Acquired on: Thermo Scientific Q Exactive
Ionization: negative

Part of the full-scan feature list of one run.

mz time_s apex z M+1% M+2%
352.989 467 3.6e5 - - -
380.489 467 3.3e5 - - -
514.993 467 2.5e5 - - -
549.996 467 1.5e5 - - -
499.989 467 1.4e5 - - -
678.995 467 1.3e5 - - -
804.000 467 1.2e5 - - -
447.318 467 2.3e5 - - -
176.952 467 1.4e5 - - -
70.964 467 1.4e5 - - -
143.027 467 1.4e5 - - -
408.987 468 7.3e5 - - -
333.477 468 1.9e5 - - -
391.652 468 1.3e5 - - -
426.322 468 3.8e5 - - -
838.670 468 3.6e5 - - -
317.162 468 1.5e5 - - -
499.323 468 1.2e5 - - -
545.489 468 1.2e5 - - -
127.943 468 7.6e5 - - -
836.507 468 1.5e5 - - -
428.319 469 4.6e5 - - -
438.484 469 4.2e5 - - -
515.326 469 3.2e5 - - -
782.339 469 2.0e5 - - -
499.655 469 7.1e5 - - -
303.070 469 6.6e5 - - -
497.658 469 6.6e5 - - -
384.483 469 6.4e5 - - -
410.984 469 6.2e5 - - -
838.005 469 5.9e5 - - -
435.489 469 5.6e5 - - -
445.987 469 4.5e5 - - -
516.657 469 4.4e5 - - -
466.983 469 3.4e5 - - -
518.654 469 2.4e5 - - -
433.492 469 1.9e5 - - -
786.332 469 1.6e5 - - -
875.336 469 1.4e5 - - -
383.484 469 9.3e5 - - -
490.489 469 6.1e5 - - -
437.486 469 5.8e5 - - -
697.329 469 3.5e5 - - -
837.339 469 3.4e5 - - -
785.668 469 1.9e5 - - -
801.338 469 1.8e5 1 31 84
461.657 469 1.7e5 - - -
493.484 469 1.6e5 - - -
657.334 469 1.4e5 - - -
694.334 469 1.4e5 - - -
781.673 469 1.2e5 - - -
87.946 469 1.2e5 - - -
252.973 470 4.6e5 - - -
274.482 470 3.0e5 - - -
443.990 470 3.0e5 - - -
277.478 470 2.9e5 - - -
406.990 470 2.3e5 - - -
458.995 470 1.9e5 - - -
382.486 470 9.5e5 - - -
498.990 470 8.8e5 - - -
461.990 470 7.8e5 - - -
515.992 470 7.7e5 1 47 -
305.976 470 7.5e5 - - -
436.487 470 7.1e5 - - -
551.993 470 4.4e5 - - -
276.479 470 4.2e5 - - -
275.481 470 4.2e5 - - -
513.995 470 3.2e5 - - -
543.492 470 2.3e5 - - -
462.323 470 2.2e5 - - -
641.663 470 2.2e5 - - -
482.654 470 2.0e5 - - -
606.327 470 2.0e5 - - -
413.980 470 2.0e5 - - -
307.973 470 1.8e5 - - -
587.994 470 1.6e5 - - -
946.007 470 1.5e5 - - -
498.657 470 1.4e5 - - -
840.667 470 1.3e5 - - -
607.658 470 1.3e5 - - -
585.996 470 1.2e5 - - -
110.917 470 4.8e5 - - -
836.674 470 3.5e5 - - -
659.331 470 2.3e5 - - -
479.325 470 2.0e5 - - -
519.319 470 1.6e5 - - -
874.671 470 1.4e5 - - -
838.504 471 1.9e5 - - -
657.999 471 1.7e5 - - -
678.330 471 1.3e5 - - -
208.061 471 1.3e5 - - -
143.970 471 1.2e5 - - -
332.478 471 5.2e5 - - -
427.653 471 4.8e5 - - -
439.483 471 2.2e5 - - -
835.342 471 1.7e5 - - -
569.993 471 1.5e5 - - -
407.989 472 9.6e5 - - -
446.652 472 3.3e5 - - -
492.486 472 3.1e5 - - -
640.997 472 2.1e5 - - -
605.662 472 1.7e5 - - -
196.973 472 1.3e5 - - -
356.482 472 1.2e5 - - -
128.035 472 4.4e5 - - -
146.967 472 4.3e5 - - -
91.967 473 8.5e5 - - -
326.487 473 2.8e5 - - -
840.002 473 2.8e5 - - -
479.990 473 2.6e5 - - -
944.011 473 1.7e5 - - -
142.918 473 1.5e5 - - -
140.922 473 1.5e5 - - -
112.999 473 1.4e5 - - -
70.926 473 1.4e5 - - -
424.990 473 1.1e5 - - -
428.985 473 3.3e5 - - -
178.949 474 1.7e5 - - -
360.977 474 1.6e5 - - -
141.030 474 1.4e5 - - -
143.028 474 1.4e5 - - -
502.318 475 1.5e5 - - -
222.010 476 1.5e5 - - -
137.024 477 1.4e5 - - -
256.039 477 1.4e5 - - -
79.957 477 1.3e5 - - -
152.002 478 3.2e5 - - -
93.034 478 1.5e5 - - -
198.954 478 2.3e5 - - -
145.050 478 1.5e5 - - -
258.921 478 1.7e5 - - -
183.999 478 1.1e5 - - -
330.919 479 2.8e5 1 24 36
94.925 479 9.3e5 - - -
231.992 479 5.0e5 - - -
128.892 479 2.3e5 1 13 -
140.986 479 4.3e5 - - -
130.889 480 2.6e5 1 12 38
282.007 480 1.3e5 - - -
216.981 480 8.6e5 - - -
208.934 480 8.1e5 - - -
210.931 480 3.3e5 - - -
130.957 480 2.1e5 - - -
312.908 480 1.4e5 - - -
168.066 480 3.3e5 1 9 -
100.022 480 2.5e5 - - -
190.037 481 6.0e5 - - -
144.012 481 2.6e5 - - -
96.922 481 1.6e5 - - -
325.107 481 1.2e5 - - -
162.842 481 1.1e5 - - -
140.986 482 5.2e5 - - -
94.965 482 2.7e5 - - -
411.107 482 5.0e5 - - -
413.104 482 1.7e5 1 18 -
261.087 482 1.4e5 - - -
125.900 482 1.2e5 - - -
191.082 483 5.1e5 - - -
174.056 483 1.6e5 - - -
195.010 483 1.4e5 - - -
99.008 483 1.4e5 - - -
235.072 483 7.8e5 1 11 -
193.013 483 4.1e5 - - -
141.980 483 2.7e5 - - -
115.040 484 3.9e5 - - -
415.054 484 2.2e5 1 20 -
272.034 484 1.4e5 - - -
129.019 484 8.4e5 1 6 -
413.057 484 6.0e5 - - -
132.012 484 4.3e5 - - -
116.972 484 3.8e5 - - -
289.101 484 3.7e5 1 15 -
128.999 484 3.3e5 - - -
377.081 484 3.1e5 - - -
334.095 484 2.9e5 - - -
255.113 484 2.6e5 - - -
71.013 484 2.5e5 - - -
192.048 484 2.1e5 - - -
293.078 484 1.9e5 - - -
278.975 484 1.2e5 - - -
157.908 484 5.2e5 - - -
130.996 484 2.3e5 - - -
191.019 484 1.9e5 - - -
118.969 484 1.3e5 - - -
205.050 485 1.3e5 - - -
276.977 485 3.0e5 - - -
243.098 485 2.2e5 1 14 -
297.031 485 2.1e5 - - -
173.009 485 2.0e5 - - -
341.032 485 1.8e5 - - -
150.056 485 1.6e5 - - -
148.040 485 1.3e5 - - -
321.112 485 1.3e5 - - -
85.029 485 1.8e5 - - -
194.045 485 1.7e5 - - -
228.993 486 7.9e5 1 7 -
142.998 486 6.9e5 1 7 -
226.012 486 2.0e5 - - -
159.905 486 1.3e5 - - -
231.134 486 1.3e5 - - -
